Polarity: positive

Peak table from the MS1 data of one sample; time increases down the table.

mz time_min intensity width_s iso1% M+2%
223.990 13.89 5.9e1 10 - -
436.392 13.89 4.9e1 13 - -
790.593 13.89 7.9e1 22 - -
571.462 13.89 3.6e1 5 - -
182.966 13.90 8.2e1 5 - -
529.432 13.90 3.2e1 6 - -
141.986 13.91 5.7e1 6 - -
584.477 13.91 3.3e1 3 - -
526.426 13.92 9.5e1 6 - -
454.372 13.92 3.8e1 5 - -
426.411 13.92 3.2e1 13 - -
437.390 13.92 3.1e1 5 - -
746.567 13.93 9.5e1 18 - -
462.404 13.93 3.6e1 4 - -
412.395 13.93 3.5e1 5 - -
186.979 13.94 6.5e1 6 - -
280.262 13.94 3.3e1 4 - -
614.485 13.94 1.1e2 20 41 -
468.384 13.94 5.7e1 8 - -
659.511 13.94 4.7e1 8 - -
448.395 13.94 3.4e1 9 - -
158.003 13.94 3.2e1 10 - -
182.962 13.95 9.0e1 7 - -
747.572 13.96 5.1e1 12 - -
703.547 13.96 4.5e1 18 - -
498.410 13.96 4.5e1 6 - -
145.954 13.96 3.5e1 4 - -
747.561 13.97 4.1e1 8 - -
438.391 13.98 7.6e1 3 - -
411.365 13.98 3.2e1 4 - -
380.329 13.99 3.3e1 3 - -
571.469 13.99 4.1e1 8 - -
335.283 13.99 3.6e1 6 - -
716.548 13.99 3.3e1 19 - -
659.519 14.00 5.8e1 22 - -
498.400 14.00 4.3e1 7 - -
394.355 14.00 4.0e1 4 - -
401.286 14.01 3.1e1 6 - -
542.434 14.01 3.1e1 12 - -
366.327 14.02 3.9e1 12 - -
